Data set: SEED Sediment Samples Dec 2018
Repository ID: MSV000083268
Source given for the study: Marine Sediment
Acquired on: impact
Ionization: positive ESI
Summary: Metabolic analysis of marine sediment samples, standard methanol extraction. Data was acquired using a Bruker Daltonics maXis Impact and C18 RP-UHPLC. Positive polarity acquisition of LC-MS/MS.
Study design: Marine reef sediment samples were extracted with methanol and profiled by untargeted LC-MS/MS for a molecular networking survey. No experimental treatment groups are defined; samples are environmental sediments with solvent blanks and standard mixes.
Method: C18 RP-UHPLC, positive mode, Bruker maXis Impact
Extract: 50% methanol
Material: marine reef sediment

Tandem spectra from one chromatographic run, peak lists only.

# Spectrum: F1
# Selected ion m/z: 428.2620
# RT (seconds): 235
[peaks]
m=73.0292 h=2891 / m=80.0555 h=1718 / m=87.0449 h=1398 / m=89.0600 h=10000 / m=90.0665 h=609 / m=102.0674 h=3428 / m=111.0716 h=493 / m=120.0795 h=316 /
m=124.0803 h=2219 / m=133.0851 h=7070 / m=134.0890 h=651 / m=146.0951 h=602 / m=177.1114 h=1523 / m=178.1180 h=338

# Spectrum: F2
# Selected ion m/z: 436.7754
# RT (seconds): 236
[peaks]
m=87.0454 h=953 / m=89.0604 h=10000 / m=90.0668 h=680 / m=102.0695 h=1027 / m=124.0811 h=601 / m=133.0857 h=8296 / m=144.0757 h=1324 / m=177.1120 h=3137 /
m=221.1373 h=933 / m=261.1368 h=759 / m=331.1749 h=720 / m=391.1908 h=724 / m=419.2291 h=774 / m=435.2612 h=610

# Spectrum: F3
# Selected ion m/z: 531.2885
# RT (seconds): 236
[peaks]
m=89.0606 h=138 / m=133.0858 h=198 / m=305.1570 h=122 / m=349.1842 h=135 / m=393.2085 h=140 / m=437.2353 h=190 / m=449.2371 h=110 / m=481.2613 h=158 /
m=493.2613 h=117 / m=525.2900 h=126 / m=528.2794 h=728 / m=528.7809 h=529 / m=529.2821 h=220 / m=531.2881 h=10000

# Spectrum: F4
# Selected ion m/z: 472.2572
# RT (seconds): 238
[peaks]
m=89.0601 h=295 / m=133.0864 h=442 / m=144.0772 h=163 / m=166.0899 h=58 / m=177.1120 h=270 / m=218.0980 h=66 / m=221.1381 h=76 / m=233.0697 h=95 /
m=277.0975 h=79 / m=447.2372 h=78 / m=469.2478 h=420 / m=469.7480 h=366 / m=470.2521 h=118 / m=472.2568 h=10000

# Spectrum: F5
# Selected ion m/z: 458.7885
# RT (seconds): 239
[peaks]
m=87.0448 h=1404 / m=89.0604 h=7261 / m=90.0665 h=674 / m=102.0675 h=1203 / m=124.0795 h=837 / m=133.0857 h=10000 / m=144.0759 h=1373 / m=177.1122 h=4402 /
m=199.1040 h=680 / m=221.1379 h=485 / m=227.1239 h=472 / m=359.2266 h=913 / m=391.1958 h=636

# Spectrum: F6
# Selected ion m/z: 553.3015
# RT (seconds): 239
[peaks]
m=89.0600 h=223 / m=133.0871 h=210 / m=305.1592 h=112 / m=393.2115 h=142 / m=437.2372 h=208 / m=449.2369 h=104 / m=481.2606 h=186 / m=493.2628 h=99 /
m=525.2899 h=186 / m=537.2913 h=119 / m=550.2925 h=733 / m=550.7943 h=525 / m=551.2920 h=235 / m=553.3004 h=10000

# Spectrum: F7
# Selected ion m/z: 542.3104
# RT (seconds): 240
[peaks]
m=89.0598 h=5781 / m=133.0852 h=8003 / m=177.1123 h=2242 / m=261.1256 h=1770 / m=335.1698 h=1665 / m=349.1837 h=2114 / m=393.2101 h=10000 / m=405.2079 h=2812 /
m=437.2352 h=5029 / m=449.2362 h=2092 / m=481.2630 h=5439 / m=493.2635 h=2725 / m=525.2892 h=3662 / m=537.2881 h=4167

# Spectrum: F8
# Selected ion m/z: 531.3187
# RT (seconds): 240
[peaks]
m=87.0451 h=211 / m=89.0603 h=1876 / m=90.0644 h=278 / m=101.0600 h=424 / m=124.0799 h=167 / m=133.0860 h=2700 / m=134.0904 h=340 / m=145.0850 h=334 /
m=177.1094 h=460 / m=494.2694 h=10000 / m=494.7718 h=6528 / m=495.2716 h=2037 / m=495.7703 h=334 / m=510.2417 h=325

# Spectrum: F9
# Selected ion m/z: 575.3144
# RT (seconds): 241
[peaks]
m=89.0604 h=178 / m=133.0856 h=171 / m=349.1825 h=80 / m=393.2087 h=133 / m=437.2354 h=157 / m=481.2639 h=215 / m=493.2632 h=89 / m=525.2896 h=175 /
m=537.2861 h=89 / m=569.3156 h=91 / m=572.3060 h=633 / m=572.8075 h=424 / m=573.3076 h=220 / m=575.3137 h=10000

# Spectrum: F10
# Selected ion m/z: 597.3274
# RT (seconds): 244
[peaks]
m=89.0605 h=150 / m=133.0865 h=144 / m=393.2083 h=104 / m=437.2361 h=155 / m=481.2629 h=141 / m=525.2905 h=145 / m=537.2886 h=75 / m=569.3134 h=98 /
m=581.3165 h=81 / m=594.3186 h=623 / m=594.8210 h=360 / m=595.3235 h=192 / m=595.8224 h=82 / m=597.3273 h=10000

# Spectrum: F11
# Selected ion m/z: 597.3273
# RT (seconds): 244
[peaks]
m=89.0603 h=189 / m=133.0852 h=242 / m=177.1127 h=112 / m=393.2089 h=82 / m=437.2387 h=141 / m=481.2613 h=138 / m=525.2851 h=123 / m=537.2878 h=68 /
m=569.3138 h=104 / m=581.3101 h=100 / m=594.3189 h=570 / m=594.8213 h=345 / m=595.3210 h=175 / m=597.3267 h=10000

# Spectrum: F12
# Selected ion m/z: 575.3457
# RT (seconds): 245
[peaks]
m=89.0602 h=4541 / m=101.0600 h=476 / m=102.0697 h=629 / m=131.0694 h=599 / m=133.0860 h=6221 / m=134.0883 h=512 / m=175.0984 h=408 / m=177.1115 h=1632 /
m=195.1231 h=402 / m=283.1750 h=492 / m=538.2964 h=10000 / m=538.7980 h=4739 / m=539.2986 h=2184 / m=539.7949 h=444

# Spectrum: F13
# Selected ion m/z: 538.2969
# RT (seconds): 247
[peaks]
m=89.0615 h=197 / m=133.0868 h=329 / m=144.0774 h=97 / m=177.1115 h=187 / m=193.0519 h=55 / m=225.1079 h=51 / m=364.2457 h=167 / m=503.3810 h=206 /
m=535.2924 h=87 / m=535.7877 h=118 / m=536.2897 h=70 / m=538.2956 h=10000

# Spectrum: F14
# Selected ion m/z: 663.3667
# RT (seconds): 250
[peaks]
m=89.0605 h=255 / m=133.0859 h=526 / m=177.1120 h=162 / m=393.2093 h=73 / m=437.2361 h=112 / m=481.2587 h=136 / m=525.2873 h=125 / m=537.2867 h=68 /
m=569.3147 h=166 / m=613.3418 h=94 / m=660.3569 h=579 / m=660.8584 h=334 / m=661.3622 h=149 / m=663.3665 h=10000

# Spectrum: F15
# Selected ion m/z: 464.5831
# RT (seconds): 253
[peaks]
m=89.0604 h=10000 / m=133.0855 h=7319 / m=145.0867 h=1398 / m=177.1110 h=3884 / m=233.0696 h=1737 / m=305.1581 h=1567 / m=349.1853 h=1454 / m=361.1811 h=2195 /
m=393.2094 h=3762 / m=405.2081 h=2051 / m=437.2344 h=4065 / m=438.2426 h=1454 / m=449.2327 h=3140 / m=462.9143 h=2446

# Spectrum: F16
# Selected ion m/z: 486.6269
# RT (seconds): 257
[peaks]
m=73.0297 h=1260 / m=80.0551 h=1567 / m=87.0446 h=1323 / m=89.0602 h=10000 / m=90.0622 h=969 / m=101.0604 h=986 / m=102.0676 h=1843 / m=124.0802 h=701 /
m=131.0696 h=526 / m=133.0863 h=9082 / m=145.0852 h=1909 / m=146.0933 h=833 / m=177.1122 h=2517 / m=221.1372 h=442

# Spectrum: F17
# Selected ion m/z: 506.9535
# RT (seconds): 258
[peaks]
m=89.0605 h=10000 / m=133.0859 h=8987 / m=144.0780 h=2418 / m=177.1116 h=5625 / m=277.0935 h=1421 / m=361.1830 h=1354 / m=393.2107 h=3490 / m=405.2083 h=2622 /
m=437.2365 h=4204 / m=449.2346 h=4073 / m=481.2631 h=6120 / m=482.2674 h=1735 / m=493.2653 h=3144

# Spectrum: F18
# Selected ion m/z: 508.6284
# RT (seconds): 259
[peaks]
m=73.0304 h=1426 / m=89.0602 h=8643 / m=102.0674 h=1658 / m=124.0814 h=1755 / m=133.0863 h=10000 / m=144.0770 h=1384 / m=166.0873 h=1442 / m=177.1128 h=2778 /
m=349.1849 h=1431 / m=393.2116 h=1328 / m=437.2350 h=1837 / m=449.2369 h=1307 / m=481.2653 h=4236 / m=493.2618 h=1704

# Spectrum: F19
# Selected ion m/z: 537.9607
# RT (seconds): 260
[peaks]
m=89.0605 h=506 / m=133.0858 h=517 / m=144.0774 h=211 / m=177.1126 h=372 / m=233.0695 h=298 / m=277.0983 h=232 / m=405.2100 h=186 / m=437.2366 h=370 /
m=481.2592 h=289 / m=525.2889 h=498 / m=535.3147 h=280 / m=535.9556 h=2107 / m=536.2891 h=1490 / m=537.9608 h=10000

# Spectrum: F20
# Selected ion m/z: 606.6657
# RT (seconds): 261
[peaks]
m=89.0602 h=5728 / m=133.0866 h=8325 / m=134.0907 h=848 / m=177.1125 h=2422 / m=349.1819 h=1153 / m=393.2078 h=1207 / m=437.2355 h=2603 / m=481.2662 h=3323 /
m=525.2906 h=1971 / m=537.2841 h=1037 / m=569.3081 h=2350 / m=604.6564 h=2214 / m=604.9946 h=1914 / m=606.6636 h=10000

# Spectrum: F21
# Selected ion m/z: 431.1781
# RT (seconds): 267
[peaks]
m=124.9374 h=1309 / m=142.9487 h=51 / m=185.1147 h=388 / m=287.0633 h=1281 / m=288.0672 h=127 / m=425.1617 h=67 / m=431.1777 h=10000

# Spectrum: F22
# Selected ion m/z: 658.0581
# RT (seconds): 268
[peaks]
m=89.0620 h=644 / m=133.0866 h=1318 / m=177.1118 h=405 / m=287.0604 h=274 / m=409.1995 h=386 / m=425.1616 h=2908 / m=426.1646 h=290 / m=431.1778 h=10000 /
m=432.1796 h=1173 / m=433.1817 h=306 / m=655.2264 h=322 / m=655.3640 h=472

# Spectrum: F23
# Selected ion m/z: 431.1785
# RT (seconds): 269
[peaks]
m=124.9376 h=1473 / m=142.9498 h=61 / m=185.1146 h=496 / m=186.1183 h=55 / m=287.0634 h=1206 / m=288.0673 h=107 / m=431.1779 h=10000

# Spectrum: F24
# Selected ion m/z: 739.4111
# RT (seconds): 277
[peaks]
m=89.0595 h=248 / m=739.4091 h=10000

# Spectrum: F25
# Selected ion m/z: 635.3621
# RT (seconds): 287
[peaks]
m=137.1331 h=410 / m=199.1326 h=354 / m=284.1630 h=494 / m=301.1902 h=506 / m=302.1758 h=288 / m=448.2283 h=542 / m=602.3586 h=480 / m=632.3596 h=421 /
m=633.4012 h=1882 / m=635.3643 h=10000

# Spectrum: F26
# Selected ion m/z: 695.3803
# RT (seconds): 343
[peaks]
m=133.0858 h=255 / m=323.2576 h=1516 / m=324.2618 h=314 / m=693.3994 h=265 / m=695.3782 h=10000

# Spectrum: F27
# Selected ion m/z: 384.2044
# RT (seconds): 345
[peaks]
m=95.0877 h=406 / m=121.0285 h=550 / m=130.0317 h=279 / m=133.0282 h=327 / m=137.1328 h=1758 / m=148.0400 h=629 / m=149.0231 h=10000 / m=150.0275 h=717 /
m=154.1584 h=359 / m=165.0621 h=279 / m=166.0504 h=1611 / m=225.1071 h=313 / m=284.1664 h=1827 / m=301.1923 h=637

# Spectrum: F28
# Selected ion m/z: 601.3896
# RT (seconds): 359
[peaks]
m=173.0836 h=247 / m=215.0905 h=646 / m=259.1171 h=690 / m=303.1393 h=1000 / m=343.1322 h=307 / m=365.2699 h=286 / m=391.2114 h=223 / m=533.1263 h=303 /
m=598.3559 h=344 / m=599.3723 h=1810 / m=601.3903 h=10000

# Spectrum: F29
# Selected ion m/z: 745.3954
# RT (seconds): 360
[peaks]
m=743.4296 h=89 / m=745.3925 h=10000

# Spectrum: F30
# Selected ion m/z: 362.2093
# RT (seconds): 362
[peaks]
m=81.0708 h=826 / m=95.0864 h=1587 / m=105.0342 h=8799 / m=121.0275 h=877 / m=133.0259 h=840 / m=137.1315 h=3914 / m=148.0391 h=2751 / m=149.0234 h=10000 /
m=154.1584 h=1879 / m=165.0645 h=1149 / m=166.0486 h=1186 / m=284.1656 h=2211 / m=301.1910 h=803 / m=314.0621 h=845

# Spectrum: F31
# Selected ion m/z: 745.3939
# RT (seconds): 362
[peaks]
m=745.3934 h=10000

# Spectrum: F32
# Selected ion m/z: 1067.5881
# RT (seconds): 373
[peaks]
m=137.1332 h=549 / m=301.1943 h=484 / m=302.1752 h=1005 / m=448.2214 h=865 / m=449.2107 h=507 / m=466.2389 h=408 / m=601.3788 h=522 / m=602.3639 h=1481 /
m=603.3574 h=499 / m=748.4051 h=545 / m=749.4020 h=478 / m=766.4223 h=398 / m=902.5437 h=438 / m=1067.5814 h=10000

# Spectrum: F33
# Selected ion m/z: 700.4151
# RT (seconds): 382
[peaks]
m=89.0593 h=556 / m=133.0825 h=814 / m=158.9646 h=538 / m=304.9107 h=579 / m=307.2618 h=2130 / m=644.0104 h=1036 / m=656.0471 h=597 / m=656.3885 h=661 /
m=656.7081 h=685 / m=685.3934 h=450 / m=685.7394 h=597 / m=698.0698 h=503 / m=700.4131 h=10000

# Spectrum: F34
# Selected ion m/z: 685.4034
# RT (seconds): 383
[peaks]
m=89.0599 h=703 / m=133.0885 h=334 / m=177.1154 h=305 / m=245.2276 h=412 / m=307.2650 h=1214 / m=481.2574 h=369 / m=641.3845 h=444 / m=652.1359 h=685 /
m=685.4007 h=10000

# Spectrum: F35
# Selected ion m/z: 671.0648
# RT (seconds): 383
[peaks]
m=89.0614 h=701 / m=133.0872 h=1274 / m=177.1122 h=640 / m=307.2654 h=1425 / m=357.1491 h=1196 / m=437.2344 h=529 / m=525.2855 h=573 / m=627.7012 h=534 /
m=651.8775 h=567 / m=652.6271 h=495 / m=668.7225 h=735 / m=669.0633 h=540 / m=669.3960 h=723 / m=671.0643 h=10000

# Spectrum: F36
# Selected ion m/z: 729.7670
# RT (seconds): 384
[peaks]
m=87.0460 h=279 / m=89.0605 h=729 / m=177.1115 h=381 / m=307.2620 h=1227 / m=357.1479 h=260 / m=427.1983 h=331 / m=569.3171 h=263 / m=685.4067 h=789 /
m=685.7424 h=633 / m=686.0636 h=351 / m=727.4236 h=351 / m=727.7513 h=293 / m=728.0969 h=277 / m=729.7635 h=10000

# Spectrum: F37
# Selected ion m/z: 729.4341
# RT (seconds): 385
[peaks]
m=89.0617 h=332 / m=133.0883 h=603 / m=307.2636 h=1944 / m=308.2600 h=408 / m=481.2768 h=313 / m=525.2930 h=355 / m=613.3396 h=294 / m=685.4035 h=1122 /
m=685.7396 h=443 / m=686.0708 h=347 / m=727.4233 h=470 / m=727.7521 h=889 / m=729.4262 h=10000

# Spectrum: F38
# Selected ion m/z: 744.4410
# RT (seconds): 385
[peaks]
m=89.0610 h=360 / m=133.0872 h=349 / m=284.1649 h=468 / m=307.2625 h=1655 / m=357.1458 h=327 / m=448.2204 h=651 / m=569.3116 h=389 / m=700.0855 h=738 /
m=700.4175 h=756 / m=700.7468 h=363 / m=707.4254 h=504 / m=742.4368 h=1058 / m=742.7676 h=378 / m=744.4391 h=10000

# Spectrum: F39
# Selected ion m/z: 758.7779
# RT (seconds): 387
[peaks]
m=140.0669 h=2984 / m=216.9201 h=1098 / m=307.2639 h=1648 / m=701.3988 h=2697 / m=702.4116 h=1186 / m=714.7556 h=2385 / m=715.4227 h=1411 / m=757.1071 h=1860 /
m=758.7784 h=10000

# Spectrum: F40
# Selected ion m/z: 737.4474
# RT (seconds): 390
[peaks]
m=89.0604 h=234 / m=133.0887 h=169 / m=177.1132 h=162 / m=307.2633 h=867 / m=308.2681 h=223 / m=671.4013 h=141 / m=671.9135 h=104 / m=690.0707 h=126 /
m=734.0983 h=186 / m=734.4338 h=317 / m=734.7715 h=197 / m=734.9382 h=118 / m=735.4434 h=139 / m=737.4471 h=10000

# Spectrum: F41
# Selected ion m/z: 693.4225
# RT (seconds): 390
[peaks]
m=133.0871 h=296 / m=307.2641 h=903 / m=308.2639 h=278 / m=646.0443 h=241 / m=646.3797 h=282 / m=646.7153 h=194 / m=675.7310 h=181 / m=690.0754 h=990 /
m=690.4085 h=1832 / m=690.7440 h=997 / m=690.9133 h=153 / m=691.0834 h=459 / m=691.4103 h=304 / m=693.4214 h=10000

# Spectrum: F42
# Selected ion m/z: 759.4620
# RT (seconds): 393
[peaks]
m=89.0601 h=190 / m=133.0870 h=228 / m=177.1118 h=169 / m=263.2359 h=58 / m=307.2630 h=1121 / m=308.2674 h=267 / m=309.2724 h=79 / m=693.4187 h=150 /
m=693.9283 h=111 / m=694.9239 h=60 / m=756.4490 h=224 / m=756.9526 h=137 / m=757.4534 h=102 / m=759.4600 h=10000

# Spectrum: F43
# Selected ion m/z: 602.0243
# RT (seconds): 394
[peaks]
m=89.0591 h=275 / m=109.0997 h=252 / m=133.0878 h=337 / m=177.1130 h=288 / m=262.9232 h=227 / m=307.2636 h=1408 / m=308.2664 h=404 / m=393.2043 h=255 /
m=481.2607 h=246 / m=557.9919 h=329 / m=558.3285 h=397 / m=600.0195 h=575 / m=600.3517 h=474 / m=602.0228 h=10000

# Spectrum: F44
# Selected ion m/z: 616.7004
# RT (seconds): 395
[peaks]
m=89.0595 h=513 / m=133.0850 h=352 / m=307.2640 h=839 / m=393.9709 h=813 / m=413.9733 h=557 / m=415.9750 h=488 / m=455.9865 h=557 / m=457.9787 h=400 /
m=475.9949 h=784 / m=477.9892 h=1321 / m=540.0060 h=3613 / m=558.0178 h=1075 / m=573.0046 h=441 / m=616.6976 h=10000

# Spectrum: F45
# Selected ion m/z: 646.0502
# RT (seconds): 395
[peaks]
m=87.0456 h=204 / m=89.0611 h=331 / m=133.0874 h=254 / m=307.2630 h=1447 / m=481.2596 h=197 / m=528.9792 h=175 / m=602.0214 h=594 / m=602.3572 h=519 /
m=602.6884 h=195 / m=613.3404 h=358 / m=643.0413 h=181 / m=644.0099 h=978 / m=644.3698 h=293 / m=646.0485 h=10000

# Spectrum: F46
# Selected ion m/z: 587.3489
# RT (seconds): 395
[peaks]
m=89.0625 h=521 / m=95.0866 h=321 / m=307.2615 h=884 / m=328.2268 h=414 / m=533.1244 h=285 / m=543.3163 h=278 / m=558.0146 h=567 / m=581.3166 h=314 /
m=585.3423 h=492 / m=585.6783 h=296 / m=587.3489 h=10000

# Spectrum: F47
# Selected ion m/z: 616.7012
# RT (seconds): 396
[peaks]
m=269.9416 h=926 / m=289.9417 h=891 / m=331.9529 h=1790 / m=351.9602 h=906 / m=393.9714 h=2389 / m=395.9666 h=938 / m=413.9764 h=1674 / m=415.9753 h=1713 /
m=455.9873 h=2109 / m=475.9966 h=2515 / m=477.9890 h=3696 / m=540.0064 h=10000 / m=558.0132 h=3704 / m=616.6970 h=6333

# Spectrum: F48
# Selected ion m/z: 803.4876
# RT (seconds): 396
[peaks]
m=89.0612 h=423 / m=133.0866 h=348 / m=177.1134 h=153 / m=200.9510 h=231 / m=213.1844 h=333 / m=216.9222 h=189 / m=226.9496 h=151 / m=307.2669 h=1049 /
m=308.2685 h=276 / m=737.4547 h=548 / m=738.4520 h=169 / m=800.4847 h=315 / m=800.9883 h=174 / m=803.4869 h=10000

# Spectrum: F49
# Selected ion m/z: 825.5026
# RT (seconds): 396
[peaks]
m=87.0452 h=155 / m=132.9870 h=278 / m=133.0824 h=181 / m=307.2660 h=569 / m=759.4592 h=369 / m=759.9506 h=206 / m=822.5150 h=320 / m=823.4800 h=576 /
m=825.5044 h=10000

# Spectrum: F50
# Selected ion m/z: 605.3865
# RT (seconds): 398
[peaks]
m=200.9525 h=773 / m=371.1600 h=609 / m=584.0051 h=435 / m=602.0214 h=982 / m=602.3907 h=497 / m=603.3483 h=1168 / m=605.3853 h=10000

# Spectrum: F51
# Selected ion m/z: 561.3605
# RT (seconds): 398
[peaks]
m=90.9753 h=532 / m=158.9597 h=476 / m=227.2020 h=964 / m=371.1655 h=520 / m=540.3181 h=545 / m=559.3226 h=1428 / m=561.3626 h=10000

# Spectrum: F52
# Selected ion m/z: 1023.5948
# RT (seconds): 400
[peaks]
m=258.1912 h=819 / m=437.3334 h=660 / m=466.2361 h=1342 / m=558.3777 h=537 / m=602.3563 h=1143 / m=1023.5960 h=10000

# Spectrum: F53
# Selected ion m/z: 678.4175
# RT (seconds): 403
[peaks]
m=89.0611 h=94 / m=133.0864 h=105 / m=144.0762 h=82 / m=177.1102 h=63 / m=307.2630 h=665 / m=308.2675 h=131 / m=612.3773 h=127 / m=612.8809 h=84 /
m=621.3544 h=68 / m=675.4049 h=71 / m=675.9074 h=57 / m=676.4147 h=53 / m=678.4152 h=10000

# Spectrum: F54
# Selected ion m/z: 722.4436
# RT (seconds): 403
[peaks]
m=128.9538 h=87 / m=166.0885 h=112 / m=216.9282 h=84 / m=307.2643 h=522 / m=308.2658 h=129 / m=343.2195 h=238 / m=533.1304 h=93 / m=590.8859 h=95 /
m=656.4058 h=1100 / m=656.9036 h=829 / m=657.4001 h=216 / m=657.9096 h=164 / m=719.4396 h=90 / m=722.4415 h=10000

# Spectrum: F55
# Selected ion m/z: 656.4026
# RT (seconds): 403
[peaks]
m=133.0861 h=75 / m=307.2642 h=494 / m=308.2666 h=174 / m=590.3593 h=180 / m=590.8610 h=80 / m=599.3491 h=51 / m=653.8924 h=60 / m=654.3985 h=54 /
m=656.4031 h=10000

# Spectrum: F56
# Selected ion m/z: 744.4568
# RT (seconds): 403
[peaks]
m=133.0881 h=546 / m=307.2652 h=1323 / m=308.2744 h=289 / m=343.2245 h=891 / m=344.2240 h=433 / m=568.8488 h=282 / m=590.3626 h=398 / m=612.3716 h=296 /
m=678.4169 h=1707 / m=678.9285 h=1141 / m=679.4230 h=669 / m=686.3840 h=267 / m=741.4249 h=278 / m=744.4566 h=10000

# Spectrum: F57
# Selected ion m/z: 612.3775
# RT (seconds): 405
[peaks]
m=89.0604 h=62 / m=95.0862 h=70 / m=133.0865 h=80 / m=144.0774 h=54 / m=307.2628 h=477 / m=308.2699 h=105 / m=343.2240 h=72 / m=546.3369 h=294 /
m=546.8312 h=118 / m=555.3268 h=124 / m=609.3676 h=111 / m=609.8745 h=58 / m=610.3709 h=73 / m=612.3768 h=10000

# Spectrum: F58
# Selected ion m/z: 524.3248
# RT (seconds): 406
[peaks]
m=89.0603 h=242 / m=93.0718 h=91 / m=95.0886 h=97 / m=109.0995 h=89 / m=133.0992 h=88 / m=137.1333 h=123 / m=177.1114 h=91 / m=218.0984 h=86 /
m=245.2270 h=100 / m=262.9258 h=110 / m=307.2631 h=881 / m=308.2663 h=189 / m=521.3170 h=177 / m=524.3239 h=10000

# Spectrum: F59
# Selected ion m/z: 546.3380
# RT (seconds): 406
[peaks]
m=80.9479 h=81 / m=89.0587 h=101 / m=95.0841 h=115 / m=109.1030 h=117 / m=121.1019 h=105 / m=133.0866 h=207 / m=161.1302 h=99 / m=177.1162 h=78 /
m=307.2648 h=822 / m=308.2627 h=86 / m=371.1648 h=92 / m=529.3450 h=225 / m=544.3237 h=211 / m=546.3367 h=10000

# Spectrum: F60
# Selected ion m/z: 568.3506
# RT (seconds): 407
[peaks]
m=89.0613 h=121 / m=95.0870 h=111 / m=133.0853 h=118 / m=158.9659 h=53 / m=163.1488 h=52 / m=226.9514 h=61 / m=245.2295 h=57 / m=307.2629 h=584 /
m=308.2667 h=171 / m=565.3422 h=100 / m=566.3438 h=103 / m=568.3499 h=10000

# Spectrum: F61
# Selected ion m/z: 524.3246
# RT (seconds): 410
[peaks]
m=147.1168 h=543 / m=149.0225 h=529 / m=239.0465 h=740 / m=307.2624 h=665 / m=382.2301 h=523 / m=413.0591 h=1005 / m=469.1143 h=1277 / m=506.3196 h=767 /
m=524.3250 h=10000

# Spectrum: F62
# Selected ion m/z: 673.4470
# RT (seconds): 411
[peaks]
m=90.9758 h=50 / m=102.0671 h=53 / m=133.0863 h=66 / m=200.9522 h=67 / m=216.9216 h=65 / m=227.1997 h=481 / m=228.2047 h=76 / m=262.9163 h=63 /
m=336.9289 h=56 / m=670.4086 h=55 / m=673.4479 h=10000

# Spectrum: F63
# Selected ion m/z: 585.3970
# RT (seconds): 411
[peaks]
m=133.0855 h=784 / m=227.2004 h=10000 / m=228.2027 h=1888 / m=582.3516 h=470

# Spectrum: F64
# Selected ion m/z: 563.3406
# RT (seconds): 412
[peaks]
m=89.0608 h=53 / m=133.0859 h=98 / m=227.2011 h=897 / m=228.2037 h=157 / m=497.3018 h=157 / m=497.8036 h=83 / m=560.3326 h=56 / m=563.3398 h=10000

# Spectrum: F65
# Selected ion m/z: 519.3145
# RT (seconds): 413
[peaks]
m=89.0594 h=74 / m=133.0857 h=58 / m=227.2007 h=1337 / m=228.2030 h=178 / m=519.3134 h=10000

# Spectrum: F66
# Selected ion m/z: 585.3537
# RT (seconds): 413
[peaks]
m=227.2010 h=754 / m=228.2060 h=221 / m=475.2854 h=287 / m=475.7872 h=145 / m=497.3053 h=178 / m=497.7989 h=124 / m=505.2810 h=77 / m=505.7844 h=73 /
m=519.3134 h=1404 / m=519.8149 h=970 / m=520.3203 h=238 / m=527.2961 h=108 / m=558.0176 h=86 / m=585.3535 h=10000

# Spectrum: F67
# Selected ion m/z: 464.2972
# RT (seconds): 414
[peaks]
m=89.0602 h=264 / m=95.0860 h=163 / m=109.1015 h=129 / m=133.0846 h=216 / m=177.1115 h=176 / m=227.2006 h=10000 / m=228.2042 h=1569 / m=229.2083 h=193 /
m=233.0688 h=124 / m=289.1605 h=146 / m=333.1897 h=546 / m=377.2155 h=380 / m=431.2639 h=327 / m=431.7648 h=131

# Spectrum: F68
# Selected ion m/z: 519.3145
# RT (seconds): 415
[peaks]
m=227.2006 h=1625 / m=228.2076 h=379 / m=421.1836 h=123 / m=453.2812 h=680 / m=453.7729 h=353 / m=461.2593 h=138 / m=516.3171 h=164 / m=517.3069 h=127 /
m=517.3682 h=144 / m=519.3137 h=10000

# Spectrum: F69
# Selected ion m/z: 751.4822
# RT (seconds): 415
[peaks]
m=751.4830 h=10000 / m=751.8496 h=144 / m=751.9440 h=91

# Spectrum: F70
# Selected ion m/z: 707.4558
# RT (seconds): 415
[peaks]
m=707.4570 h=10000 / m=707.8121 h=152 / m=707.9044 h=102

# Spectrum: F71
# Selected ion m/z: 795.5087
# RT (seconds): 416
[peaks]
m=795.5087 h=10000

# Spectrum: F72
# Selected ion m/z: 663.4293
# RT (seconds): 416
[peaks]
m=663.4307 h=10000 / m=663.7739 h=167 / m=663.8641 h=115

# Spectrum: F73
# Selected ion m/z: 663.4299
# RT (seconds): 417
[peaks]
m=463.2522 h=60 / m=663.4302 h=10000

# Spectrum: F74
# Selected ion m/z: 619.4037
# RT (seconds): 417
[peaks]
m=419.2258 h=70 / m=619.4041 h=10000

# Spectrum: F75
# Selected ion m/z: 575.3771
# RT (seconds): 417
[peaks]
m=375.1998 h=106 / m=575.3780 h=10000

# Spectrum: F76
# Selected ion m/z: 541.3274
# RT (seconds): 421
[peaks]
m=227.1954 h=660 / m=525.2953 h=493 / m=541.3294 h=10000

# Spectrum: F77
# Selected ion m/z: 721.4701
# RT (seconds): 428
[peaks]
m=200.9508 h=296 / m=307.2668 h=335 / m=719.4897 h=194 / m=721.4699 h=10000

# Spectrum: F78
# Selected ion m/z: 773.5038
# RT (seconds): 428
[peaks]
m=362.9270 h=524 / m=736.4656 h=363 / m=748.4418 h=382 / m=771.4583 h=1283 / m=773.4971 h=10000

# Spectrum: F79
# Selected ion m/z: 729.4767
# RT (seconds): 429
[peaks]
m=227.1996 h=268 / m=727.4447 h=438 / m=727.9346 h=374 / m=729.4757 h=10000

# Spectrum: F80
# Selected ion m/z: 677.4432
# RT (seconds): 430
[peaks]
m=128.9553 h=217 / m=200.9507 h=759 / m=307.2627 h=229 / m=675.4152 h=321 / m=677.4451 h=10000

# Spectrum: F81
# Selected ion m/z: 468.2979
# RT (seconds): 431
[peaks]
m=194.9346 h=473 / m=262.9233 h=485 / m=468.2965 h=10000

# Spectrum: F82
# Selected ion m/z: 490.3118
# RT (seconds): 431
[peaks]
m=90.9759 h=704 / m=128.9527 h=693 / m=158.9655 h=726 / m=226.9489 h=437 / m=265.0834 h=1841 / m=487.3237 h=1333 / m=488.3273 h=726 / m=490.3109 h=10000

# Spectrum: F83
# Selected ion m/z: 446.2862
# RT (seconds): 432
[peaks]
m=159.1135 h=494 / m=443.2996 h=1010 / m=444.3030 h=515 / m=446.2857 h=10000

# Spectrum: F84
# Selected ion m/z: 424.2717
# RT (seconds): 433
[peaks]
m=90.9765 h=1458 / m=324.3251 h=2546 / m=422.2717 h=1549 / m=424.2720 h=10000

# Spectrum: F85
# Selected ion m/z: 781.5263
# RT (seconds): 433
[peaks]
m=200.9606 h=51 / m=738.1046 h=103 / m=738.4225 h=70 / m=779.4653 h=56 / m=781.5284 h=10000

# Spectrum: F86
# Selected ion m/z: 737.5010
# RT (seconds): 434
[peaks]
m=89.0595 h=118 / m=133.0860 h=57 / m=158.9631 h=58 / m=200.9517 h=147 / m=226.9534 h=79 / m=303.2388 h=72 / m=307.2641 h=125 / m=398.9019 h=58 /
m=694.0852 h=73 / m=694.4197 h=58 / m=694.7454 h=93 / m=700.9312 h=58 / m=735.4465 h=67 / m=737.5011 h=10000

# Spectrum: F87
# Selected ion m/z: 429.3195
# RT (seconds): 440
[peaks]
m=90.9773 h=344 / m=158.9632 h=372 / m=311.2930 h=1210 / m=312.3005 h=671 / m=429.3195 h=10000

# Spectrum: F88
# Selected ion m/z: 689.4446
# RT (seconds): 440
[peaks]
m=158.9603 h=246 / m=218.9154 h=256 / m=226.9514 h=350 / m=665.0550 h=635 / m=665.3922 h=377 / m=686.4046 h=272 / m=687.4286 h=816 / m=689.4472 h=10000

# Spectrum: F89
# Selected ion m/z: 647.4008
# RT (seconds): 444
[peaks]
m=89.0598 h=249 / m=128.9489 h=150 / m=158.9662 h=186 / m=200.9525 h=149 / m=226.9491 h=266 / m=307.2636 h=236 / m=625.3672 h=611 / m=625.7032 h=730 /
m=626.0376 h=486 / m=644.0074 h=206 / m=644.3547 h=171 / m=644.4116 h=160 / m=645.4180 h=2883 / m=647.3975 h=10000

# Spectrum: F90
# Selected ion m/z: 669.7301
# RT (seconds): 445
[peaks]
m=128.9532 h=482 / m=200.9514 h=2014 / m=216.9246 h=717 / m=262.9220 h=470 / m=307.2704 h=929 / m=622.0135 h=551 / m=625.3687 h=803 / m=625.7028 h=1446 /
m=626.0347 h=872 / m=626.3738 h=465 / m=666.8793 h=602 / m=667.3656 h=459 / m=669.7300 h=10000

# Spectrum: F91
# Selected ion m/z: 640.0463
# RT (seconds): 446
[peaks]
m=81.0690 h=249 / m=133.0854 h=340 / m=137.1335 h=315 / m=158.9649 h=318 / m=200.9476 h=259 / m=216.9234 h=299 / m=226.9520 h=393 / m=307.2611 h=530 /
m=596.0187 h=598 / m=596.3517 h=421 / m=596.6827 h=486 / m=625.3658 h=302 / m=637.3806 h=309 / m=640.0457 h=10000
